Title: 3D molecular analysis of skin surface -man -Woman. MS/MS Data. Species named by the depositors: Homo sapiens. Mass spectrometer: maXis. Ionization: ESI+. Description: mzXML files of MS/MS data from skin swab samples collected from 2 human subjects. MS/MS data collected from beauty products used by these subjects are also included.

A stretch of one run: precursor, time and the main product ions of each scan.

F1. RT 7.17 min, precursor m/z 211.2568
Mz 171.123 Int 86, Mz 165.993 Int 52, Mz 157.152 Int 100, Mz 93.073 Int 62

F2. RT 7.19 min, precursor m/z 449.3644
Mz 447.321 Int 6, Mz 447.271 Int 20, Mz 447.100 Int 5, Mz 435.345 Int 7, Mz 403.270 Int 5, Mz 393.358 Int 4, Mz 385.240 Int 5, Mz 381.286 Int 6, Mz 373.448 Int 4, Mz 371.697 Int 5, Mz 371.290 Int 5, Mz 370.305 Int 28, Mz 370.022 Int 4, Mz 369.796 Int 5, Mz 369.297 Int 100, Mz 369.246 Int 5, Mz 368.844 Int 5, Mz 368.328 Int 7, Mz 368.260 Int 7, Mz 365.927 Int 6, Mz 361.101 Int 7, Mz 338.347 Int 5, Mz 317.219 Int 6, Mz 273.934 Int 5, Mz 269.843 Int 4, Mz 255.243 Int 6, Mz 253.111 Int 8, Mz 242.126 Int 6, Mz 240.747 Int 8, Mz 208.108 Int 6, Mz 202.826 Int 8, Mz 197.903 Int 7, Mz 184.031 Int 6, Mz 151.091 Int 8, Mz 135.001 Int 6, Mz 126.153 Int 6

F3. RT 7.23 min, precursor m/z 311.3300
Mz 309.120 Int 43, Mz 286.022 Int 57, Mz 283.176 Int 67, Mz 269.177 Int 100, Mz 237.167 Int 62, Mz 200.039 Int 57, Mz 161.093 Int 19, Mz 153.069 Int 57, Mz 135.003 Int 52

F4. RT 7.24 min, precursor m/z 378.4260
Mz 370.362 Int 63, Mz 362.009 Int 29, Mz 359.220 Int 78, Mz 351.688 Int 78, Mz 326.287 Int 100, Mz 238.065 Int 59, Mz 232.225 Int 76, Mz 219.135 Int 80, Mz 205.955 Int 76, Mz 197.252 Int 94, Mz 189.006 Int 61, Mz 156.801 Int 53, Mz 136.046 Int 20, Mz 133.082 Int 67, Mz 87.037 Int 65

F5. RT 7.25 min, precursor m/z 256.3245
Mz 241.068 Int 82, Mz 218.170 Int 100, Mz 214.923 Int 100, Mz 209.151 Int 76, Mz 173.073 Int 88, Mz 155.980 Int 55, Mz 111.114 Int 75

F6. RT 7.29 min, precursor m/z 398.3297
Mz 396.362 Int 65, Mz 396.280 Int 29, Mz 395.363 Int 46, Mz 378.986 Int 34, Mz 378.800 Int 38, Mz 328.772 Int 40, Mz 311.290 Int 34, Mz 309.152 Int 43, Mz 296.227 Int 30, Mz 295.159 Int 30, Mz 293.170 Int 39, Mz 270.095 Int 48, Mz 268.094 Int 25, Mz 266.083 Int 67, Mz 264.959 Int 29, Mz 263.162 Int 54, Mz 254.068 Int 34, Mz 253.061 Int 29, Mz 252.062 Int 31, Mz 242.200 Int 34, Mz 241.109 Int 40, Mz 240.097 Int 100, Mz 239.138 Int 42, Mz 233.115 Int 40, Mz 230.195 Int 36, Mz 225.116 Int 38, Mz 224.101 Int 41, Mz 224.070 Int 44, Mz 180.186 Int 42, Mz 164.074 Int 41, Mz 159.119 Int 34, Mz 153.071 Int 34, Mz 149.024 Int 45, Mz 138.094 Int 45, Mz 122.062 Int 50, Mz 121.947 Int 59

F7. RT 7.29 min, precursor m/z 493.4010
Mz 491.353 Int 12, Mz 491.302 Int 13, Mz 490.318 Int 7, Mz 479.334 Int 12, Mz 477.341 Int 10, Mz 475.300 Int 8, Mz 471.547 Int 3, Mz 465.380 Int 12, Mz 425.480 Int 5, Mz 422.309 Int 8, Mz 418.311 Int 4, Mz 416.775 Int 8, Mz 416.340 Int 10, Mz 415.340 Int 14, Mz 415.099 Int 5, Mz 414.326 Int 67, Mz 413.324 Int 100, Mz 413.272 Int 10, Mz 408.171 Int 9, Mz 391.262 Int 4, Mz 385.197 Int 6, Mz 367.184 Int 9, Mz 349.200 Int 11, Mz 299.227 Int 13, Mz 155.037 Int 10, Mz 145.977 Int 8, Mz 144.077 Int 20, Mz 135.006 Int 12

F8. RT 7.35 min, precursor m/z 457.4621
Mz 455.329 Int 81, Mz 441.090 Int 100, Mz 439.111 Int 85, Mz 415.282 Int 57, Mz 411.414 Int 9, Mz 411.148 Int 78, Mz 409.955 Int 78, Mz 409.399 Int 85, Mz 401.706 Int 81, Mz 388.234 Int 83, Mz 382.173 Int 50, Mz 380.879 Int 85, Mz 376.141 Int 76, Mz 374.984 Int 72, Mz 374.225 Int 52, Mz 357.263 Int 76, Mz 339.326 Int 91, Mz 326.906 Int 26, Mz 325.293 Int 52, Mz 324.339 Int 87, Mz 313.206 Int 83, Mz 265.251 Int 48, Mz 193.838 Int 48, Mz 190.878 Int 63, Mz 133.089 Int 52

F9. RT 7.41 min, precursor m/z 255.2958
Mz 253.171 Int 42, Mz 246.055 Int 46, Mz 238.222 Int 38, Mz 237.221 Int 100, Mz 223.088 Int 18, Mz 220.217 Int 30, Mz 219.210 Int 46, Mz 216.920 Int 25, Mz 208.097 Int 51, Mz 201.070 Int 48, Mz 196.967 Int 11, Mz 195.214 Int 31, Mz 195.095 Int 35, Mz 185.039 Int 44, Mz 182.133 Int 12, Mz 171.176 Int 55, Mz 167.149 Int 57, Mz 139.105 Int 41, Mz 137.146 Int 32, Mz 130.104 Int 50, Mz 121.103 Int 46, Mz 111.117 Int 47, Mz 84.914 Int 5

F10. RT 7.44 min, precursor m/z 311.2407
Mz 309.208 Int 45, Mz 293.214 Int 46, Mz 293.180 Int 54, Mz 270.278 Int 54, Mz 251.165 Int 43, Mz 247.201 Int 60, Mz 245.144 Int 60, Mz 232.083 Int 35, Mz 203.113 Int 38, Mz 201.245 Int 56, Mz 190.042 Int 55, Mz 178.059 Int 44, Mz 161.096 Int 91, Mz 150.066 Int 35, Mz 146.076 Int 63, Mz 135.044 Int 100, Mz 118.078 Int 53, Mz 105.073 Int 36, Mz 91.055 Int 67

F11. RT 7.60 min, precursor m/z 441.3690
Mz 439.302 Int 46, Mz 439.238 Int 57, Mz 398.204 Int 36, Mz 392.164 Int 24, Mz 383.243 Int 54, Mz 361.298 Int 79, Mz 350.902 Int 36, Mz 338.977 Int 57, Mz 329.079 Int 64, Mz 327.284 Int 36, Mz 307.897 Int 39, Mz 305.013 Int 51, Mz 270.150 Int 60, Mz 262.283 Int 7, Mz 237.893 Int 31, Mz 217.016 Int 53, Mz 151.096 Int 64, Mz 134.999 Int 10, Mz 130.920 Int 100

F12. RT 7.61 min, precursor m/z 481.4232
Mz 479.356 Int 61, Mz 479.308 Int 48, Mz 479.278 Int 69, Mz 478.346 Int 61, Mz 476.429 Int 52, Mz 443.302 Int 72, Mz 443.269 Int 80, Mz 432.908 Int 63, Mz 425.295 Int 63, Mz 421.328 Int 56, Mz 421.255 Int 63, Mz 413.333 Int 81, Mz 409.793 Int 81, Mz 405.358 Int 50, Mz 405.166 Int 63, Mz 402.184 Int 76, Mz 400.271 Int 100, Mz 399.356 Int 57, Mz 398.410 Int 52, Mz 373.709 Int 87, Mz 323.230 Int 57, Mz 288.170 Int 76, Mz 194.767 Int 46, Mz 173.073 Int 52, Mz 86.915 Int 81

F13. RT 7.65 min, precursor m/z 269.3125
Mz 267.189 Int 20, Mz 267.159 Int 33, Mz 251.238 Int 19, Mz 251.131 Int 25, Mz 234.224 Int 45, Mz 233.224 Int 92, Mz 223.210 Int 28, Mz 209.198 Int 30, Mz 208.103 Int 32, Mz 203.192 Int 35, Mz 199.171 Int 43, Mz 196.178 Int 42, Mz 195.184 Int 37, Mz 192.185 Int 31, Mz 191.177 Int 100, Mz 189.998 Int 41, Mz 171.129 Int 13, Mz 169.157 Int 31, Mz 167.144 Int 42, Mz 153.167 Int 42, Mz 139.148 Int 42, Mz 139.108 Int 42, Mz 135.002 Int 32, Mz 134.055 Int 19, Mz 121.125 Int 5, Mz 115.073 Int 36, Mz 97.100 Int 32

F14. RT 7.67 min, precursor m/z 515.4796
Mz 513.456 Int 25, Mz 513.353 Int 100, Mz 509.442 Int 40, Mz 504.438 Int 62, Mz 499.414 Int 72, Mz 485.383 Int 71, Mz 475.197 Int 65, Mz 470.891 Int 42, Mz 468.920 Int 48, Mz 447.776 Int 68, Mz 445.287 Int 54, Mz 441.039 Int 40, Mz 416.284 Int 74, Mz 391.211 Int 62, Mz 381.298 Int 38, Mz 377.211 Int 52, Mz 338.666 Int 25, Mz 313.210 Int 51, Mz 312.000 Int 37, Mz 227.124 Int 51, Mz 177.110 Int 69, Mz 174.025 Int 69, Mz 124.079 Int 85

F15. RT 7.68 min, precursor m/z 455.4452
Mz 453.338 Int 72, Mz 445.434 Int 51, Mz 427.321 Int 41, Mz 423.795 Int 70, Mz 414.273 Int 89, Mz 412.957 Int 60, Mz 408.920 Int 66, Mz 407.899 Int 68, Mz 396.209 Int 81, Mz 379.254 Int 49, Mz 378.010 Int 53, Mz 373.264 Int 72, Mz 354.092 Int 87, Mz 345.237 Int 92, Mz 337.258 Int 100, Mz 277.165 Int 45, Mz 241.195 Int 55, Mz 217.081 Int 58, Mz 188.124 Int 70, Mz 125.975 Int 60, Mz 123.077 Int 75

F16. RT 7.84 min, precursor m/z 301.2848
Mz 299.231 Int 29, Mz 284.822 Int 39, Mz 276.259 Int 38, Mz 259.252 Int 17, Mz 259.140 Int 11, Mz 258.246 Int 100, Mz 257.237 Int 12, Mz 241.247 Int 37, Mz 240.241 Int 29, Mz 224.144 Int 49, Mz 210.928 Int 25, Mz 180.179 Int 38, Mz 138.037 Int 24, Mz 134.999 Int 16, Mz 124.073 Int 42, Mz 98.101 Int 40

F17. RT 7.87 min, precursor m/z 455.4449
Mz 453.422 Int 27, Mz 453.359 Int 53, Mz 453.255 Int 98, Mz 453.223 Int 60, Mz 452.804 Int 20, Mz 452.753 Int 100, Mz 441.361 Int 85, Mz 433.256 Int 27, Mz 421.345 Int 62, Mz 385.260 Int 47, Mz 377.233 Int 60, Mz 357.165 Int 20, Mz 350.730 Int 11, Mz 338.757 Int 44, Mz 323.293 Int 36, Mz 323.233 Int 62, Mz 319.125 Int 49, Mz 312.312 Int 55, Mz 302.932 Int 40, Mz 277.251 Int 87, Mz 263.194 Int 42, Mz 252.185 Int 73, Mz 225.244 Int 20, Mz 198.189 Int 40

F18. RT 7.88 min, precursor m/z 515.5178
Mz 513.762 Int 50, Mz 513.622 Int 54, Mz 513.368 Int 100, Mz 513.302 Int 42, Mz 512.324 Int 70, Mz 512.252 Int 30, Mz 510.313 Int 47, Mz 507.750 Int 88, Mz 480.815 Int 46, Mz 477.724 Int 45, Mz 475.227 Int 88, Mz 458.832 Int 46, Mz 437.449 Int 46, Mz 434.076 Int 58, Mz 414.779 Int 39, Mz 402.368 Int 36, Mz 401.235 Int 45, Mz 367.115 Int 35, Mz 312.017 Int 78, Mz 309.187 Int 32, Mz 266.994 Int 66, Mz 262.729 Int 32, Mz 259.941 Int 38, Mz 253.070 Int 62, Mz 228.120 Int 42, Mz 216.021 Int 65, Mz 203.899 Int 70, Mz 185.893 Int 57, Mz 135.004 Int 59

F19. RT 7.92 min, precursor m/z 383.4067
Mz 381.296 Int 100, Mz 380.281 Int 10, Mz 365.877 Int 12, Mz 364.748 Int 10, Mz 360.195 Int 11, Mz 351.871 Int 12, Mz 346.925 Int 11, Mz 341.072 Int 10, Mz 340.874 Int 14, Mz 340.829 Int 10, Mz 339.215 Int 10, Mz 338.342 Int 36, Mz 335.943 Int 11, Mz 335.681 Int 14, Mz 328.206 Int 11, Mz 327.223 Int 13, Mz 321.314 Int 11, Mz 296.939 Int 9, Mz 295.200 Int 9, Mz 291.112 Int 10, Mz 287.201 Int 11, Mz 287.147 Int 16, Mz 268.974 Int 16, Mz 247.878 Int 10, Mz 245.194 Int 13, Mz 241.297 Int 10, Mz 232.168 Int 14, Mz 230.189 Int 10, Mz 209.189 Int 13, Mz 175.034 Int 9, Mz 156.139 Int 10, Mz 127.031 Int 13, Mz 97.102 Int 11

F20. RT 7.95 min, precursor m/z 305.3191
Mz 303.150 Int 100, Mz 303.095 Int 100, Mz 282.052 Int 84

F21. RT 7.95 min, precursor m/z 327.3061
Mz 325.321 Int 69, Mz 325.263 Int 67, Mz 325.249 Int 82, Mz 325.196 Int 100, Mz 309.292 Int 73, Mz 307.164 Int 33, Mz 307.084 Int 51, Mz 286.881 Int 39, Mz 285.739 Int 10, Mz 285.286 Int 48, Mz 284.258 Int 57, Mz 261.032 Int 58, Mz 212.103 Int 72, Mz 211.188 Int 57, Mz 164.150 Int 49, Mz 163.796 Int 49, Mz 154.132 Int 66, Mz 125.103 Int 72, Mz 122.104 Int 48

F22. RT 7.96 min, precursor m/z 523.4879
Mz 521.411 Int 18, Mz 521.342 Int 100, Mz 520.374 Int 18, Mz 517.593 Int 17, Mz 517.448 Int 25, Mz 513.383 Int 17, Mz 504.665 Int 28, Mz 499.653 Int 30, Mz 499.307 Int 25, Mz 471.949 Int 33, Mz 470.791 Int 29, Mz 468.252 Int 16, Mz 467.219 Int 18, Mz 464.535 Int 22, Mz 435.860 Int 25, Mz 405.394 Int 27, Mz 353.235 Int 25, Mz 342.676 Int 32, Mz 341.770 Int 29, Mz 329.252 Int 27, Mz 314.281 Int 33, Mz 242.854 Int 28, Mz 205.120 Int 16, Mz 139.105 Int 26, Mz 133.071 Int 28, Mz 131.081 Int 24, Mz 121.096 Int 32, Mz 118.902 Int 27, Mz 108.138 Int 31

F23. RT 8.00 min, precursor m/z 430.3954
Mz 428.869 Int 25, Mz 428.683 Int 21, Mz 428.354 Int 32, Mz 428.325 Int 39, Mz 427.823 Int 21, Mz 427.345 Int 31, Mz 427.308 Int 23, Mz 403.990 Int 40, Mz 389.195 Int 21, Mz 388.206 Int 42, Mz 365.280 Int 29, Mz 352.301 Int 40, Mz 350.239 Int 37, Mz 340.224 Int 23, Mz 318.851 Int 27, Mz 318.194 Int 39, Mz 310.273 Int 31, Mz 294.941 Int 70, Mz 289.164 Int 23, Mz 275.144 Int 29, Mz 263.126 Int 26, Mz 255.962 Int 36, Mz 254.907 Int 24, Mz 252.182 Int 19, Mz 243.152 Int 33, Mz 226.956 Int 100, Mz 219.103 Int 41, Mz 105.142 Int 21

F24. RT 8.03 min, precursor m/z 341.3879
Mz 339.295 Int 80, Mz 301.190 Int 84, Mz 285.273 Int 42, Mz 271.074 Int 68, Mz 253.258 Int 100, Mz 250.048 Int 20, Mz 242.173 Int 60, Mz 184.886 Int 68, Mz 163.072 Int 86

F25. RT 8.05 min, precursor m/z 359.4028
Mz 357.233 Int 14, Mz 343.690 Int 11, Mz 342.308 Int 28, Mz 341.367 Int 15, Mz 341.301 Int 100, Mz 336.889 Int 19, Mz 318.159 Int 11, Mz 315.931 Int 11, Mz 285.283 Int 17, Mz 273.059 Int 19, Mz 268.261 Int 18, Mz 267.267 Int 42, Mz 249.255 Int 16, Mz 237.915 Int 22, Mz 231.914 Int 23, Mz 225.099 Int 15, Mz 213.232 Int 15, Mz 193.185 Int 15, Mz 153.952 Int 23, Mz 139.110 Int 10, Mz 137.132 Int 20, Mz 125.137 Int 16, Mz 123.117 Int 37, Mz 121.092 Int 8, Mz 95.020 Int 11

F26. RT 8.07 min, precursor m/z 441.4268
Mz 439.343 Int 100, Mz 439.253 Int 59, Mz 439.215 Int 51, Mz 438.223 Int 39, Mz 434.756 Int 41, Mz 426.355 Int 56, Mz 425.386 Int 51, Mz 421.349 Int 55, Mz 407.320 Int 49, Mz 404.874 Int 36, Mz 393.347 Int 31, Mz 381.909 Int 32, Mz 381.306 Int 44, Mz 377.183 Int 49, Mz 374.110 Int 35, Mz 371.221 Int 42, Mz 369.277 Int 26, Mz 357.880 Int 43, Mz 341.241 Int 33, Mz 291.228 Int 32, Mz 201.169 Int 51, Mz 185.015 Int 40, Mz 160.967 Int 43, Mz 125.959 Int 7, Mz 109.102 Int 58

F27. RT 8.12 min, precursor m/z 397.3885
Mz 397.391 Int 83, Mz 395.402 Int 57, Mz 395.311 Int 60, Mz 376.218 Int 47, Mz 315.001 Int 77, Mz 261.255 Int 40, Mz 259.072 Int 74, Mz 247.239 Int 81, Mz 227.169 Int 94, Mz 226.788 Int 85, Mz 211.101 Int 87, Mz 208.031 Int 74, Mz 161.131 Int 89, Mz 143.862 Int 77, Mz 133.147 Int 26, Mz 133.103 Int 100, Mz 128.063 Int 96

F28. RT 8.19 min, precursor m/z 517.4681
Mz 515.875 Int 33, Mz 515.527 Int 56, Mz 515.362 Int 100, Mz 515.291 Int 57, Mz 515.238 Int 40, Mz 515.134 Int 31, Mz 515.066 Int 40, Mz 514.344 Int 34, Mz 493.854 Int 51, Mz 487.309 Int 49, Mz 464.561 Int 41, Mz 443.018 Int 50, Mz 381.843 Int 47, Mz 381.306 Int 49, Mz 379.917 Int 42, Mz 376.357 Int 48, Mz 361.185 Int 55, Mz 354.950 Int 35, Mz 353.280 Int 41, Mz 341.083 Int 43, Mz 329.130 Int 43, Mz 315.005 Int 32, Mz 311.290 Int 50, Mz 273.062 Int 51, Mz 262.114 Int 45, Mz 247.762 Int 42, Mz 226.953 Int 51, Mz 197.235 Int 44, Mz 135.001 Int 47, Mz 115.991 Int 44, Mz 103.053 Int 42

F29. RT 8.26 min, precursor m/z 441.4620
Mz 439.333 Int 46, Mz 439.241 Int 38, Mz 436.231 Int 65, Mz 435.226 Int 74, Mz 434.769 Int 64, Mz 425.349 Int 41, Mz 399.321 Int 33, Mz 399.245 Int 46, Mz 397.272 Int 59, Mz 395.284 Int 35, Mz 382.321 Int 35, Mz 381.287 Int 54, Mz 375.844 Int 51, Mz 353.277 Int 54, Mz 351.193 Int 61, Mz 334.149 Int 100, Mz 329.827 Int 52, Mz 321.183 Int 72, Mz 317.095 Int 65, Mz 315.005 Int 52, Mz 292.694 Int 54, Mz 249.136 Int 62, Mz 239.188 Int 57, Mz 226.953 Int 61, Mz 199.017 Int 26, Mz 158.966 Int 49

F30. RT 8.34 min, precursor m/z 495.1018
Mz 493.383 Int 50, Mz 493.345 Int 95, Mz 493.005 Int 73, Mz 492.868 Int 46, Mz 489.679 Int 72, Mz 487.775 Int 72, Mz 487.660 Int 100, Mz 450.132 Int 46, Mz 431.923 Int 50, Mz 430.918 Int 69, Mz 425.201 Int 51, Mz 421.222 Int 54, Mz 419.366 Int 50, Mz 400.753 Int 37, Mz 382.305 Int 44, Mz 377.264 Int 49, Mz 362.922 Int 37, Mz 354.021 Int 45, Mz 317.981 Int 40, Mz 289.902 Int 40, Mz 226.950 Int 67, Mz 226.881 Int 62, Mz 220.935 Int 38, Mz 177.984 Int 81, Mz 158.964 Int 37, Mz 140.067 Int 71

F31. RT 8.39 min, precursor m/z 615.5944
Mz 613.346 Int 100, Mz 612.904 Int 43, Mz 612.412 Int 42, Mz 612.343 Int 37, Mz 597.389 Int 43, Mz 595.474 Int 51, Mz 540.267 Int 57, Mz 533.090 Int 61, Mz 526.230 Int 40, Mz 523.031 Int 57, Mz 504.196 Int 58, Mz 503.857 Int 75, Mz 499.289 Int 52, Mz 492.276 Int 40, Mz 481.371 Int 61, Mz 448.294 Int 48, Mz 425.344 Int 63, Mz 408.924 Int 40, Mz 378.828 Int 57, Mz 366.239 Int 79, Mz 348.261 Int 54, Mz 345.019 Int 51, Mz 343.218 Int 64, Mz 331.169 Int 43, Mz 323.100 Int 55, Mz 319.235 Int 78, Mz 309.978 Int 66, Mz 308.876 Int 36, Mz 295.125 Int 63, Mz 285.188 Int 55, Mz 257.193 Int 49, Mz 256.134 Int 58, Mz 233.057 Int 46, Mz 188.122 Int 73, Mz 132.984 Int 66, Mz 132.040 Int 39

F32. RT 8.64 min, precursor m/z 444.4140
Mz 442.507 Int 62, Mz 442.419 Int 77, Mz 442.126 Int 94, Mz 441.365 Int 77, Mz 441.326 Int 81, Mz 433.314 Int 69, Mz 420.663 Int 100, Mz 420.496 Int 58, Mz 361.015 Int 96, Mz 348.283 Int 81, Mz 332.256 Int 69, Mz 313.971 Int 71, Mz 309.989 Int 60, Mz 277.990 Int 81, Mz 243.943 Int 63, Mz 242.107 Int 100, Mz 235.176 Int 96, Mz 231.117 Int 89, Mz 217.119 Int 94, Mz 133.080 Int 63, Mz 128.951 Int 71, Mz 83.883 Int 63

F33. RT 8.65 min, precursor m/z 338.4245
Mz 330.702 Int 74, Mz 321.315 Int 69, Mz 320.338 Int 65, Mz 303.330 Int 61, Mz 270.992 Int 84, Mz 268.267 Int 59, Mz 251.247 Int 74, Mz 223.207 Int 43, Mz 195.176 Int 55, Mz 193.199 Int 100, Mz 181.163 Int 98, Mz 167.178 Int 69, Mz 165.092 Int 55, Mz 136.006 Int 82, Mz 135.115 Int 71, Mz 135.007 Int 67

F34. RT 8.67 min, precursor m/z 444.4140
Mz 442.352 Int 57, Mz 442.243 Int 68, Mz 442.009 Int 20, Mz 441.315 Int 38, Mz 441.269 Int 49, Mz 441.215 Int 36, Mz 433.823 Int 52, Mz 402.336 Int 14, Mz 381.011 Int 19, Mz 376.975 Int 27, Mz 373.144 Int 43, Mz 310.914 Int 58, Mz 306.893 Int 41, Mz 301.255 Int 42, Mz 281.074 Int 42, Mz 270.975 Int 44, Mz 267.127 Int 44, Mz 264.921 Int 40, Mz 244.130 Int 44, Mz 243.950 Int 48, Mz 226.954 Int 100, Mz 141.086 Int 63, Mz 128.956 Int 37, Mz 117.095 Int 52, Mz 82.925 Int 58

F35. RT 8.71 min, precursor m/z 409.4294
Mz 407.304 Int 89, Mz 407.189 Int 100, Mz 404.859 Int 45, Mz 393.347 Int 77, Mz 378.344 Int 84, Mz 371.199 Int 61, Mz 371.157 Int 32, Mz 365.886 Int 98, Mz 363.082 Int 77, Mz 352.708 Int 61, Mz 344.262 Int 75, Mz 343.255 Int 82, Mz 340.874 Int 86, Mz 323.240 Int 73, Mz 318.152 Int 52, Mz 314.087 Int 89, Mz 311.308 Int 55, Mz 305.768 Int 50, Mz 291.891 Int 68, Mz 270.977 Int 77, Mz 202.994 Int 86, Mz 174.080 Int 64, Mz 167.847 Int 98

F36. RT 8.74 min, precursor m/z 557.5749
Mz 555.383 Int 24, Mz 555.275 Int 28, Mz 554.884 Int 31, Mz 554.792 Int 41, Mz 554.383 Int 100, Mz 552.451 Int 32, Mz 548.069 Int 31, Mz 537.859 Int 28, Mz 536.176 Int 16, Mz 516.327 Int 18, Mz 514.254 Int 31, Mz 493.075 Int 22, Mz 491.116 Int 21, Mz 489.355 Int 23, Mz 488.869 Int 20, Mz 484.257 Int 15, Mz 473.927 Int 26, Mz 444.875 Int 24, Mz 424.205 Int 26, Mz 423.942 Int 19, Mz 420.896 Int 23, Mz 418.861 Int 25, Mz 380.817 Int 22, Mz 374.899 Int 22, Mz 313.188 Int 24, Mz 270.979 Int 19, Mz 269.987 Int 22, Mz 265.945 Int 21, Mz 252.068 Int 16, Mz 226.950 Int 16, Mz 217.929 Int 36, Mz 192.036 Int 17, Mz 158.979 Int 19

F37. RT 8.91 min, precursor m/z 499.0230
Mz 497.322 Int 14, Mz 497.228 Int 15, Mz 496.337 Int 23, Mz 496.222 Int 16, Mz 487.050 Int 13, Mz 465.836 Int 23, Mz 463.267 Int 21, Mz 461.290 Int 22, Mz 438.307 Int 9, Mz 430.027 Int 12, Mz 382.395 Int 19, Mz 365.102 Int 14, Mz 362.924 Int 50, Mz 303.071 Int 22, Mz 295.929 Int 22, Mz 294.937 Int 25, Mz 285.131 Int 19, Mz 249.142 Int 17, Mz 243.090 Int 20, Mz 230.957 Int 10, Mz 230.927 Int 9, Mz 229.267 Int 9, Mz 228.957 Int 21, Mz 226.950 Int 100, Mz 184.896 Int 22, Mz 158.964 Int 41

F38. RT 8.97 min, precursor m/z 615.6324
Mz 614.078 Int 46, Mz 613.393 Int 34, Mz 613.343 Int 100, Mz 612.407 Int 55, Mz 584.384 Int 50, Mz 582.903 Int 62, Mz 582.401 Int 77, Mz 550.401 Int 37, Mz 511.839 Int 29, Mz 462.150 Int 34, Mz 411.358 Int 39, Mz 410.846 Int 30, Mz 408.840 Int 30, Mz 371.924 Int 47, Mz 364.881 Int 42, Mz 331.097 Int 37, Mz 311.943 Int 35, Mz 305.167 Int 29, Mz 271.982 Int 33, Mz 270.976 Int 35, Mz 227.121 Int 30, Mz 226.953 Int 41, Mz 217.049 Int 45, Mz 200.947 Int 35, Mz 200.130 Int 49, Mz 196.883 Int 48, Mz 170.087 Int 37, Mz 147.866 Int 33, Mz 140.062 Int 51

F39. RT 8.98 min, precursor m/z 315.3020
Mz 313.210 Int 91, Mz 305.340 Int 100, Mz 285.922 Int 68, Mz 277.258 Int 83, Mz 249.909 Int 62, Mz 247.884 Int 68, Mz 202.077 Int 72, Mz 178.992 Int 87, Mz 173.205 Int 51, Mz 140.107 Int 79, Mz 139.087 Int 94

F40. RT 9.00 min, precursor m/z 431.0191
Mz 429.379 Int 12, Mz 429.318 Int 64, Mz 429.251 Int 17, Mz 429.198 Int 16, Mz 429.171 Int 16, Mz 428.304 Int 16, Mz 428.271 Int 10, Mz 367.210 Int 11, Mz 363.927 Int 19, Mz 362.926 Int 30, Mz 332.756 Int 19, Mz 325.328 Int 14, Mz 311.300 Int 13, Mz 311.170 Int 19, Mz 294.936 Int 44, Mz 266.078 Int 17, Mz 256.969 Int 15, Mz 229.866 Int 11, Mz 226.952 Int 100, Mz 221.960 Int 17, Mz 179.983 Int 14, Mz 173.131 Int 19, Mz 164.982 Int 15, Mz 158.965 Int 20, Mz 146.083 Int 12, Mz 137.883 Int 16, Mz 90.977 Int 13
